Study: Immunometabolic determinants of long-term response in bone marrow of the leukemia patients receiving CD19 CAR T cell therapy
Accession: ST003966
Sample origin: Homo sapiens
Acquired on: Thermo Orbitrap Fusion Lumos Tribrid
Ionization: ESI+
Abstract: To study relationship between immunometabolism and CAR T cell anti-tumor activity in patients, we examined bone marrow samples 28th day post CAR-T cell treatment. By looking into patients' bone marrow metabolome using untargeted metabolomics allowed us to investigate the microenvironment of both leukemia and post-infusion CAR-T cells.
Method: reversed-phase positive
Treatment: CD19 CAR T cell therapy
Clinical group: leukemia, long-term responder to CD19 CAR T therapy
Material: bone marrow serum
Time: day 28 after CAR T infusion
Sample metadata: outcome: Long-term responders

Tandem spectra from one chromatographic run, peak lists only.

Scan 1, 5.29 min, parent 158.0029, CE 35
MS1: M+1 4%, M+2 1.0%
60.986/9 78.997/43 80.945/4 97.007/100 106.992/21 116.966/6 125.002/24

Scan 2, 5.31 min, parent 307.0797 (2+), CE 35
97.028/21 135.029/7 136.061/61 149.548/6 149.584/7 149.592/11 149.602/20 149.612/35 149.622/25 149.632/16 149.640/9 149.649/6 149.685/6 152.056/100 153.040/5 178.290/9 214.870/5 224.898/11 242.865/14 260.874/5 348.069/5 554.728/6

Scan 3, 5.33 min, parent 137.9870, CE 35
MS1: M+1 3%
55.934/9 67.054/3 78.949/100 81.070/7 96.960/18 114.970/62 137.986/11

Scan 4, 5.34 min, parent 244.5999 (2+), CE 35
70.065/75 71.049/55 114.066/23 115.086/40 126.012/76 149.579/21 149.587/27 149.596/45 149.605/76 149.616/100 149.626/65 149.635/29 185.070/36 189.904/42 192.576/25 198.899/27 199.028/26 202.932/39 202.965/29 203.931/43 209.049/44 226.895/34

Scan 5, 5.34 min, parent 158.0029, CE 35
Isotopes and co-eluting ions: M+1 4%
60.986/8 78.997/41 80.945/4 97.007/100 106.992/24 116.966/5 125.002/27

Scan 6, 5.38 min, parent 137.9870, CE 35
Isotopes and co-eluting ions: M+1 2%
55.934/12 67.054/3 78.949/100 81.070/6 96.960/23 114.970/63 137.986/12

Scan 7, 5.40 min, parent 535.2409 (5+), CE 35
110.071/28 129.102/25 223.108/43 413.176/18 531.639/17 531.839/30 532.040/27 535.241/52 573.931/15 574.265/16 592.938/100 593.272/96 593.606/55 593.941/15 606.275/19 606.526/28 606.776/24 616.617/39 616.951/41 617.285/23 696.301/15 825.343/19

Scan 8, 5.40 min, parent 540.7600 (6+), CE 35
110.071/32 129.102/27 149.600/19 149.610/29 149.621/23 223.107/46 537.924/17 538.091/43 538.259/22 540.760/70 573.039/18 586.793/67 587.043/100 587.294/74 598.891/32 599.093/24 604.552/28 604.803/46 605.052/28 662.884/20 691.022/21 691.690/17

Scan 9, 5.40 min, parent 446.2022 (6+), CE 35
110.071/88 129.102/58 136.075/34 223.107/100 440.702/31 443.200/33 443.367/43 443.534/32 446.202/89 458.462/33 462.714/38 462.965/32 501.906/36 502.240/30 544.920/51 545.254/36 573.931/35 574.265/34 575.249/32 592.938/91 593.272/76 593.606/39

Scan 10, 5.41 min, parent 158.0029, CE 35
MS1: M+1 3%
55.934/3 60.986/20 63.002/5 75.935/4 78.997/100 80.945/6 97.007/85 106.992/55 116.966/4 125.002/23

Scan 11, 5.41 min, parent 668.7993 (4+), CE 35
110.071/8 129.102/20 136.075/2 178.283/4 178.292/8 223.107/10 245.077/3 606.277/3 646.790/2 659.325/4 659.825/3 668.799/100 696.299/3 716.835/2 752.357/4 816.876/2 880.399/3 888.901/6 889.402/7 889.900/2 924.418/5 924.921/3

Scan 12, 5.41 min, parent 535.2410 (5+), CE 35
110.071/31 129.102/28 223.107/43 413.176/16 531.638/15 531.839/30 532.039/14 535.240/38 573.931/19 574.265/17 592.938/97 593.272/100 593.606/45 593.940/14 606.275/18 606.525/30 606.777/16 616.617/37 616.951/30 617.285/20 696.302/14 825.343/17

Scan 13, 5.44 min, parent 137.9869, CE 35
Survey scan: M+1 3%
55.934/12 78.949/99 81.070/5 96.960/17 114.970/100 137.986/15

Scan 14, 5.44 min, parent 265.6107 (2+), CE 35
60.055/34 70.065/100 86.035/14 116.070/33 126.012/40 142.007/6 143.056/11 144.022/10 158.092/13 169.555/7 175.119/27 192.557/5 199.028/9 201.071/14 212.573/7 224.899/8 227.023/4 235.576/5 241.093/5 244.089/41 244.590/6 258.119/6

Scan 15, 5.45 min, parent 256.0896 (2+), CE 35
89.059/12 95.060/10 110.071/70 122.071/11 126.012/57 136.050/10 144.022/16 154.043/12 156.076/21 173.557/33 176.945/9 178.284/10 193.072/32 196.560/100 197.061/15 204.065/47 204.940/12 214.924/27 232.935/18 239.077/17 239.148/8 247.084/11

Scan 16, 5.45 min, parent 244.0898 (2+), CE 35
60.055/30 70.065/100 86.035/16 101.034/4 116.070/20 126.012/36 142.007/5 143.056/7 144.022/8 158.092/4 169.555/7 178.287/6 189.903/4 192.557/6 197.987/8 199.028/10 201.070/6 202.932/4 212.573/5 241.093/4 244.089/5 286.071/4

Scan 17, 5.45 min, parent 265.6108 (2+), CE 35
60.055/33 70.065/100 71.068/5 86.035/14 116.070/29 126.012/37 142.007/6 143.056/9 144.022/9 149.609/5 149.619/5 158.092/11 169.555/5 175.119/24 192.557/5 196.904/6 199.028/9 201.071/10 212.573/5 224.898/14 244.089/29 244.590/8

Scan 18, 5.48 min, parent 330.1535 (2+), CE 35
74.060/77 86.096/28 88.039/24 98.984/27 102.055/30 110.071/85 120.065/100 175.071/8 178.291/20 179.092/6 197.103/6 207.087/12 225.098/19 256.627/31 257.128/6 304.104/8 321.148/18 322.113/11 340.125/11 409.145/13 427.157/15 522.230/8

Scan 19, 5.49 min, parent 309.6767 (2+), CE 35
84.080/35 86.096/34 88.039/31 99.055/16 129.102/23 130.086/28 141.065/15 147.112/32 149.584/8 149.592/13 149.601/23 149.611/34 149.621/26 149.631/15 159.076/100 187.071/23 187.144/14 260.196/13 262.147/9 292.158/11 361.244/16 432.281/20

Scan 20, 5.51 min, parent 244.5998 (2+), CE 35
59.049/4 70.065/100 74.060/4 116.071/9 126.012/20 127.020/10 142.007/7 153.066/29 153.555/7 170.092/9 172.108/4 183.033/4 199.028/6 204.078/7 206.049/4 209.049/16 210.020/10 216.098/6 224.060/6 285.065/4 310.097/4 313.060/8

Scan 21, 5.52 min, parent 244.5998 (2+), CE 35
70.065/100 71.068/4 74.060/5 116.070/10 126.012/19 127.020/9 142.007/7 153.066/32 153.554/9 170.092/10 172.108/5 199.028/7 204.078/8 206.049/5 209.049/16 210.020/10 216.098/7 224.060/6 227.023/4 285.065/5 310.097/5 313.060/9

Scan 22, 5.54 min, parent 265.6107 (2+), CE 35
70.065/20 112.087/5 126.012/25 144.022/5 154.043/9 175.119/6 184.095/3 199.071/3 205.073/4 206.081/100 206.582/15 213.587/27 214.088/4 256.605/8 258.119/5

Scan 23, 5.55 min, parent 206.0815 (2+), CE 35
70.065/61 80.945/8 112.021/10 112.087/10 116.966/5 126.012/7 127.032/17 137.016/17 141.978/25 154.043/41 164.993/5 175.118/4 178.290/10 181.054/5 182.038/8 183.079/5 192.084/9 195.033/6 196.071/8 206.081/100 209.049/6 230.124/6

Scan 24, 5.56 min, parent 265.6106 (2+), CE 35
70.065/22 112.087/6 126.012/29 137.017/4 144.022/6 149.602/4 149.612/7 149.622/5 154.043/12 175.119/6 196.904/4 199.071/4 205.074/4 206.081/100 206.583/23 207.080/5 213.587/25 214.088/6 224.899/14 230.125/4 256.605/8 258.120/5

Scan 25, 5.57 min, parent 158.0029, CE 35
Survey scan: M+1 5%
60.986/9 70.065/18 78.997/44 80.945/3 97.007/100 106.992/21 116.966/4 125.002/22

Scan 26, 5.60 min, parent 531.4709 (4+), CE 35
110.071/48 129.102/32 223.108/55 413.176/30 448.694/15 477.701/15 526.968/22 527.218/39 531.471/20 585.735/20 586.237/19 605.243/18 614.246/100 614.747/63 615.250/17 619.257/16 624.927/23 625.261/24 649.764/35 650.266/33 696.302/22 825.344/35

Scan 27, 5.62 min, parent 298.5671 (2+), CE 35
73.028/16 74.006/81 74.060/20 117.995/10 120.011/100 120.065/19 126.012/76 133.973/10 142.007/13 144.022/12 157.006/10 181.054/11 185.508/14 199.028/12 203.012/12 209.049/58 229.051/10 238.057/51 239.037/16 285.065/12 313.060/15 358.063/56

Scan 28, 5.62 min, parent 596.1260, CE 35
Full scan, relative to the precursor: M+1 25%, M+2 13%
74.006/3 126.012/10 157.006/6 177.999/5 181.054/5 199.028/4 203.012/7 208.065/12 209.049/33 211.028/4 237.044/100 255.054/6 280.086/7 310.061/7 313.060/4 324.076/8 356.048/5 390.036/14 405.047/4 477.067/61 492.078/6 578.115/7

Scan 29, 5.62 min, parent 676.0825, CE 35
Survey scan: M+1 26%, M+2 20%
126.012/6 177.999/4 203.012/4 208.065/7 209.049/19 237.044/80 255.055/5 280.086/4 310.061/5 313.060/5 324.076/7 356.048/6 358.064/3 390.036/18 405.047/4 477.067/100 492.078/8 578.115/11 596.126/17

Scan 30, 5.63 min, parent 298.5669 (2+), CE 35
73.028/17 74.006/88 74.060/20 117.996/10 120.011/100 120.065/20 126.012/82 142.007/13 144.022/10 157.007/10 181.054/12 185.508/12 199.028/11 203.012/11 209.049/62 238.057/43 238.558/11 313.060/16 358.063/62 359.066/13 373.074/10 477.067/10

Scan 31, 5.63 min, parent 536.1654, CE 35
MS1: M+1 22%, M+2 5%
99.055/4 126.012/10 166.043/3 181.054/5 194.038/6 209.049/5 211.065/14 253.039/3 255.054/100 270.065/9 399.096/9 417.107/42

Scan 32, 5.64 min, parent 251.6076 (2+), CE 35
74.060/7 84.081/100 85.084/4 120.065/5 126.012/16 127.020/5 160.562/19 167.081/19 168.068/5 169.076/19 184.108/7 192.078/5 198.570/4 199.028/4 206.049/6 209.049/28 210.020/8 211.086/13 219.600/6 220.091/8 224.060/7 313.060/4

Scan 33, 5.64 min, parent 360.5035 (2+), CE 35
74.006/100 87.044/4 124.006/8 126.012/15 178.288/36 183.033/4 241.988/7 261.976/4 262.971/28 263.973/5 294.482/19 294.983/8 317.485/7 345.953/16 362.969/5 363.964/28 364.966/6 367.959/5 391.959/26 392.960/10 409.969/9 514.956/8

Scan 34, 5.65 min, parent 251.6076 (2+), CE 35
74.060/7 84.081/100 85.084/5 120.065/5 126.012/16 127.020/5 142.007/4 160.562/17 167.081/19 168.067/4 169.075/15 184.108/7 192.078/3 199.028/4 206.049/5 209.049/27 210.020/7 211.086/11 219.599/4 220.091/7 224.060/6 313.059/4

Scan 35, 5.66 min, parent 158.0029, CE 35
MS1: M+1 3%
56.965/4 60.986/23 63.002/3 70.065/5 75.935/5 78.997/100 80.945/6 97.007/91 106.992/57 116.966/5 125.002/20

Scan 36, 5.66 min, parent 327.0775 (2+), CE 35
74.006/99 74.060/21 76.039/60 98.984/39 120.011/50 120.065/28 126.012/63 130.049/25 131.045/13 177.033/54 209.049/54 267.548/39 280.086/13 312.058/13 313.060/16 327.077/14 358.063/100 359.066/13 373.074/13 415.085/26 431.061/13 534.088/13

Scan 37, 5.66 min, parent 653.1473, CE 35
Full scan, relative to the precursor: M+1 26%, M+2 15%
74.006/4 126.012/15 130.050/4 177.033/9 181.054/5 199.028/6 208.065/13 209.049/33 210.057/5 211.028/5 237.044/100 255.055/7 280.086/11 285.065/5 313.060/6 324.076/9 356.047/6 358.063/7 390.035/7 534.088/69 549.099/5 635.136/9

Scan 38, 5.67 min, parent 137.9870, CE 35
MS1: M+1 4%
55.934/21 78.949/100 81.070/6 95.085/4 96.960/23 114.971/76 137.987/12

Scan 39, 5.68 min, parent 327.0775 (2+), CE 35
74.006/81 74.060/18 76.039/62 85.039/11 98.984/44 120.011/20 120.065/21 126.012/46 130.049/22 177.033/50 178.285/16 181.054/11 209.049/42 238.057/10 267.548/24 313.060/12 327.077/13 358.064/100 359.066/12 373.074/12 431.063/11 459.112/9

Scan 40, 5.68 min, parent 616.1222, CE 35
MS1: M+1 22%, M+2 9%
103.870/5 126.012/7 129.102/8 145.061/5 164.017/5 174.037/5 182.214/5 184.199/5 211.064/13 255.054/67 256.057/50 270.065/8 397.695/4 399.095/7 400.099/16 417.107/36 418.110/100 609.067/6

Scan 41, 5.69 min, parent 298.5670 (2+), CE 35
73.028/19 74.006/97 74.060/21 117.996/12 120.011/100 120.065/20 126.012/81 142.007/13 144.023/17 157.006/13 178.289/13 181.054/12 185.509/15 199.028/11 203.012/13 209.049/65 224.060/11 238.057/52 239.038/15 285.065/12 313.060/16 358.063/57

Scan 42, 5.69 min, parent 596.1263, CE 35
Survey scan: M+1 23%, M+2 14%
126.012/12 157.007/5 177.999/6 181.054/7 199.028/4 203.012/7 208.065/10 209.049/32 211.028/3 237.044/100 255.054/6 280.086/6 285.065/4 310.061/7 313.060/4 324.075/9 356.047/6 390.036/13 405.045/4 477.067/56 492.078/6 578.115/8

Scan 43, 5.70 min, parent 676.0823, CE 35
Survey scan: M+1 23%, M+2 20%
126.012/11 209.049/16 237.044/90 255.053/9 324.075/7 390.035/18 477.067/100 492.079/8 578.118/13 596.127/19

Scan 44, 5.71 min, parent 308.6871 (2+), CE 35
72.081/37 84.044/67 84.081/63 86.096/83 101.071/11 102.055/7 112.076/12 129.102/100 132.102/19 178.286/13 183.113/66 201.124/8 205.097/9 211.108/7 220.137/7 223.021/7 268.166/33 268.667/8 339.202/10 353.219/15 356.229/8 467.263/8

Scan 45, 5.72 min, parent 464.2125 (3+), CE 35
120.080/100 129.102/56 149.599/17 149.609/28 149.619/26 149.629/12 216.134/22 346.063/40 380.676/13 443.199/23 447.107/10 452.205/15 452.540/15 484.239/18 512.222/10 530.231/17 587.253/11 595.269/10 603.283/12 613.275/32 631.279/31 760.349/11

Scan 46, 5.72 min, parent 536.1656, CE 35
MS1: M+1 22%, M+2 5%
99.055/6 126.012/7 127.039/4 154.043/4 166.043/4 181.054/6 194.038/7 209.049/6 211.065/18 227.060/5 253.039/5 255.055/100 270.065/9 297.065/11 357.086/7 363.076/3 381.086/15 399.097/12 417.107/81 432.118/3 518.154/4

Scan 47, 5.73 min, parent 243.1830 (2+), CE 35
62.060/10 81.070/16 84.081/8 102.091/100 103.095/4 123.117/29 128.107/4 243.183/51 302.196/17

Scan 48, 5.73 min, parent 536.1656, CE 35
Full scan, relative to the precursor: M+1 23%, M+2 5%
99.055/5 126.012/6 194.038/4 211.064/10 212.067/6 227.059/4 255.054/51 256.057/47 270.065/4 271.068/4 297.065/7 298.067/7 358.089/7 364.078/4 381.086/5 382.089/18 399.096/4 400.099/14 417.107/30 418.110/100 433.121/4 519.157/6

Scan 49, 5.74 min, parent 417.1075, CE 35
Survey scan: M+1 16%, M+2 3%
126.012/8 154.043/20 155.046/10 166.043/9 181.054/18 182.038/8 182.057/10 183.041/7 194.038/10 195.041/8 209.049/10 210.052/7 211.064/18 212.067/18 227.060/8 228.062/11 255.054/80 256.057/100 257.050/9 298.069/9 358.089/7 382.089/8

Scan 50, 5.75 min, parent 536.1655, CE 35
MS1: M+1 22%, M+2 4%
146.191/16 148.177/14 168.039/18 173.049/14 193.237/15 213.060/21 224.814/16 235.731/14 255.054/45 256.056/21 257.050/92 307.286/18 393.760/15 418.111/18 419.106/100

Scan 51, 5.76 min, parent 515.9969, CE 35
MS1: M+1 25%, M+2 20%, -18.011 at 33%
126.012/32 197.003/11 198.965/7 220.950/13 223.960/22 248.992/10 250.971/6 262.971/100 278.966/45 280.982/19 291.987/9 296.977/11 303.998/15 319.993/19 322.008/11 324.972/15 346.992/29 365.003/15 383.954/27 392.998/10 411.950/6 429.960/24

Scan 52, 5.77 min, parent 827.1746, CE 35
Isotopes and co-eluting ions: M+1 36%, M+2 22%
211.065/6 255.055/100 270.065/6 356.102/8 374.113/19

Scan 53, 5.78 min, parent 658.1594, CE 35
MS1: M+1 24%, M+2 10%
211.065/5 255.054/100 270.065/5 356.102/7 374.112/24

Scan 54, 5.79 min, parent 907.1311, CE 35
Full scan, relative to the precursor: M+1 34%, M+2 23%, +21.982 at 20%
211.065/4 255.054/100 256.057/34 270.066/5 356.102/6 357.105/6 374.113/26 375.116/22

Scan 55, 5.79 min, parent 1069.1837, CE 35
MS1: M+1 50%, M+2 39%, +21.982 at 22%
211.065/5 255.054/64 270.065/4 297.065/3 356.102/4 357.086/4 374.113/10 381.086/11 399.096/9 417.107/100 432.117/4 518.154/11 536.165/62

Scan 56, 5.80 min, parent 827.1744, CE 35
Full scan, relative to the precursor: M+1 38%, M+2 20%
211.064/6 255.054/100 256.057/43 270.065/7 356.102/7 357.105/4 374.113/17 375.115/13

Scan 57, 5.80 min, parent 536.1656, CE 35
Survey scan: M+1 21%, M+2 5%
99.055/5 126.012/7 127.039/4 154.043/3 166.043/5 181.054/6 194.038/7 209.049/6 211.065/20 227.060/4 253.039/6 255.054/100 270.065/10 297.065/13 357.086/8 363.076/3 381.086/17 399.096/14 417.107/98 432.118/4 518.154/5

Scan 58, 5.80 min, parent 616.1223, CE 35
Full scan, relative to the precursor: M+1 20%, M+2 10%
99.055/4 126.012/5 194.038/5 211.064/9 255.054/61 270.065/5 297.065/9 357.085/7 363.076/3 381.086/16 399.096/13 417.075/4 417.107/100 432.119/5 518.155/5 536.165/6

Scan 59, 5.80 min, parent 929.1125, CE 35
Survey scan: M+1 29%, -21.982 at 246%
249.042/3 255.054/4 267.015/11 277.036/6 292.048/3 310.057/4 335.078/4 353.052/13 396.094/100

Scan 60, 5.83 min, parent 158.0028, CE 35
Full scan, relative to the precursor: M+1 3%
60.986/12 75.935/4 78.997/64 80.945/5 97.007/100 106.992/31 116.966/4 125.002/25
